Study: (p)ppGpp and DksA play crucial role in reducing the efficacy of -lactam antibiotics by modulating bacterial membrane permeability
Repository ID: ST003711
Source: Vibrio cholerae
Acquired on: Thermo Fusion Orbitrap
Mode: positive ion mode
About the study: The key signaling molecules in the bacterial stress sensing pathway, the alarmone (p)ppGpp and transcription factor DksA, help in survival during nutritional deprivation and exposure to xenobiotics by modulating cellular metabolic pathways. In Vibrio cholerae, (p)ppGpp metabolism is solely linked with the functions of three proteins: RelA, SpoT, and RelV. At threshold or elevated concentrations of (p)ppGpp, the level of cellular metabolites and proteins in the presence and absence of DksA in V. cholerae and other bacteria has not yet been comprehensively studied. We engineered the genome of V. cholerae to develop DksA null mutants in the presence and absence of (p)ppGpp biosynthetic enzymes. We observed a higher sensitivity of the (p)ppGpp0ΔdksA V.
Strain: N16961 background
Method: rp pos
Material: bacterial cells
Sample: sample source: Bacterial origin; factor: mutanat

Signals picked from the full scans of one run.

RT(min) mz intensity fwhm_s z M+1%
1.93 141.091 1.3e4 12 - -
1.93 118.069 5.9e3 67 - -
1.93 195.967 5.3e3 117 - -
1.93 237.185 5.2e3 9 - -
1.93 141.066 4.2e3 30 - -
1.93 257.211 3.9e3 14 - -
1.93 285.243 3.9e3 39 - -
1.93 163.039 3.7e3 11 - -
1.96 298.082 2.3e4 191 - -
1.96 266.042 2.0e4 9 - -
1.96 270.014 7.8e3 7 - -
1.96 225.043 6.9e3 144 - -
1.96 208.064 6.8e3 7 - -
1.96 131.951 5.4e3 67 - -
1.96 252.189 4.4e3 12 - -
1.99 233.113 1.1e4 14 - -
1.99 83.049 6.6e3 23 - -
1.99 455.407 5.8e3 34 - -
1.99 265.216 4.5e3 32 - -
1.99 139.139 4.1e3 14 - -
2.02 149.961 4.3e4 159 - -
2.02 158.154 2.3e4 14 - -
2.02 229.216 1.2e4 145 - -
2.02 170.081 8.2e3 11 - -
2.02 116.107 7.0e3 282 - -
2.02 179.106 5.8e3 23 - -
2.02 398.096 5.3e3 14 - -
2.02 449.122 4.5e3 18 - -
2.02 270.215 4.2e3 16 - -
2.02 267.232 4.2e3 7 - -
2.05 332.076 4.2e4 19 - -
2.05 299.079 1.8e4 193 - -
2.05 203.179 8.7e3 433 - -
2.05 121.040 6.1e3 9 - -
2.05 201.112 5.4e3 23 - -
2.05 241.180 5.3e3 76 - -
2.05 105.935 5.1e3 90 - -
2.05 253.180 3.7e3 25 - -
2.08 139.050 2.1e4 11 - -
2.08 151.148 9.4e3 277 - -
2.08 357.067 8.1e3 82 - -
2.08 190.071 6.4e3 11 - -
2.08 149.012 5.1e3 21 - -
2.08 143.997 4.2e3 18 - -
2.08 145.035 3.9e3 21 - -
2.08 267.196 3.6e3 16 - -
2.11 259.104 2.2e4 12 - -
2.11 183.174 1.6e4 300 - -
2.11 135.945 1.1e4 106 - -
2.11 203.081 7.5e3 14 - -
2.11 255.081 6.7e3 25 - -
2.11 200.176 5.9e3 9 - -
2.11 431.068 5.2e3 64 - -
2.11 242.220 5.0e3 41 - -
2.11 225.149 3.9e3 53 - -
2.11 241.954 3.7e3 21 - -
2.14 344.089 1.1e4 34 - -
2.14 203.184 1.0e4 16 - -
2.14 183.102 9.8e3 12 - -
2.14 237.184 6.0e3 19 - -
2.14 172.141 4.6e3 69 - -
2.14 687.169 4.3e3 9 - -
2.14 139.039 4.3e3 18 - -
2.14 153.034 4.2e3 14 - -
2.17 101.023 2.2e4 7 - -
2.17 202.986 1.7e4 9 - -
2.17 86.993 1.5e4 135 - -
2.17 133.101 1.5e4 124 - -
2.17 141.016 1.2e4 9 - -
2.17 110.105 7.6e3 264 - -
2.17 174.991 6.4e3 7 - -
2.17 247.227 5.7e3 147 - -
2.17 468.102 5.0e3 14 - -
2.17 177.127 4.5e3 27 - -
2.17 148.061 4.4e3 19 - -
2.17 141.055 4.3e3 41 - -
2.17 207.159 3.9e3 11 - -
2.20 217.216 3.7e4 167 - -
2.20 115.039 9.6e3 23 - -
2.20 171.102 8.4e3 23 - -
2.20 84.081 6.9e3 149 - -
2.20 161.096 6.0e3 198 - -
2.20 272.267 5.3e3 58 - -
2.20 90.063 4.8e3 30 - -
2.20 151.975 4.0e3 9 - -
2.23 217.118 2.7e4 16 - -
2.23 277.249 1.1e4 122 - -
2.23 146.938 1.0e4 129 - -
2.23 167.972 8.9e3 144 - -
2.26 177.956 3.4e4 147 - -
2.26 99.117 1.9e4 191 - -
2.26 134.987 1.6e4 115 - -
2.26 299.258 1.5e4 223 - -
2.26 152.997 1.5e4 99 - -
2.26 188.116 1.4e4 7 - -
2.26 171.174 1.2e4 195 - -
2.26 163.940 1.1e4 99 - -
2.26 205.118 1.1e4 7 - -
2.26 225.221 1.0e4 186 - -
2.26 228.030 7.5e3 11 - -
2.26 173.080 6.4e3 23 - -
2.26 129.066 6.3e3 175 - -
2.26 297.279 5.7e3 90 - -
2.26 194.162 5.3e3 92 - -
2.26 250.201 4.7e3 27 - -
2.26 594.159 4.7e3 30 - -
2.26 140.032 4.6e3 28 - -
2.26 145.086 4.3e3 16 - -
2.26 141.014 4.1e3 11 - -
2.26 223.097 3.9e3 16 - -
2.26 95.049 3.3e3 14 - -
2.29 105.003 2.6e4 135 - -
2.29 136.953 1.8e4 103 - -
2.29 141.091 1.8e4 35 - -
2.29 463.146 1.6e4 188 - -
2.29 269.211 1.6e4 193 - -
2.29 203.085 1.2e4 18 - -
2.29 298.086 9.8e3 131 - -
2.29 213.221 9.2e3 188 - -
2.29 193.122 7.0e3 50 - -
2.29 129.055 6.8e3 19 - -
2.29 165.139 6.4e3 122 - -
2.29 166.094 5.5e3 175 - -
2.29 97.008 4.6e3 25 - -
2.29 203.107 4.1e3 11 - -
2.29 161.117 4.1e3 32 - -
2.29 104.071 3.7e3 19 - -
2.32 390.111 1.7e4 181 - -
2.32 281.248 7.7e3 363 - -
2.32 375.102 6.6e3 44 - -
2.32 229.180 6.1e3 83 - -
2.32 174.128 4.9e3 58 - -
2.32 464.131 4.6e3 66 - -
2.32 267.268 3.9e3 19 - -
2.32 125.071 3.1e3 18 - -
2.35 282.279 5.7e3 82 - -
2.35 255.196 5.6e3 43 - -
2.35 70.065 5.5e3 35 - -
2.35 332.280 4.6e3 58 - -
2.35 239.149 4.6e3 43 - -
2.35 158.081 4.4e3 48 - -
2.38 278.573 2.0e4 25 - -
2.38 183.102 9.9e3 34 - -
2.38 543.065 8.0e3 11 - -
2.38 551.182 4.0e3 11 - -
2.38 155.134 3.5e3 28 - -
2.41 283.033 2.8e4 11 - -
2.41 334.973 1.4e4 14 - -
2.41 386.085 9.8e3 7 - -
2.41 211.133 6.7e3 78 - -
2.41 361.046 6.4e3 12 - -
2.41 133.050 6.1e3 16 - -
2.41 289.041 5.8e3 12 - -
2.41 600.017 5.3e3 7 - -
2.41 114.032 5.1e3 7 - -
2.44 343.994 3.7e4 16 - -
2.44 313.052 2.6e4 16 - -
2.44 513.105 2.4e4 12 - -
2.44 573.099 2.0e4 12 - -
2.44 157.159 1.9e4 190 - -
2.44 315.040 1.8e4 12 - -
2.44 579.043 1.5e4 11 - -
2.44 578.035 1.3e4 11 - -
2.44 533.110 1.3e4 12 - -
2.44 569.087 1.2e4 11 - -
2.44 557.121 8.4e3 11 - -
2.44 374.103 8.2e3 97 - -
2.44 581.040 6.4e3 9 - -
2.44 264.050 6.3e3 7 - -
2.44 246.074 6.3e3 9 - -
2.44 302.172 6.0e3 73 - -
2.44 268.056 5.9e3 9 - -
2.44 771.163 5.6e3 7 - -
2.44 336.970 5.5e3 9 - -
2.44 265.216 4.4e3 11 - -
2.44 327.015 4.3e3 9 - -
2.44 172.141 4.0e3 14 - -
2.47 345.002 3.7e4 12 - -
2.47 542.058 2.0e4 11 - -
2.47 269.161 1.6e4 7 - -
2.47 383.034 8.7e3 12 - -
2.47 631.076 8.0e3 9 - -
2.47 347.040 7.0e3 12 - -
2.47 179.106 5.5e3 14 - -
2.47 112.084 4.5e3 11 - -
2.47 203.143 4.4e3 58 - -
2.47 387.018 3.4e3 11 - -
2.50 325.017 1.3e4 16 - -
2.50 189.123 1.0e4 7 - -
2.50 352.036 6.4e3 14 - -
2.50 151.009 5.4e3 108 - -
2.50 107.001 4.4e3 34 - -
2.52 100.039 6.1e3 32 - -
2.52 469.099 3.9e3 37 - -
2.55 199.206 1.4e4 195 - -
2.55 338.075 6.8e3 14 - -
2.55 223.160 6.4e3 142 - -
2.55 103.039 6.2e3 142 - -
2.55 237.184 5.5e3 21 - -
2.55 143.082 4.8e3 124 - -
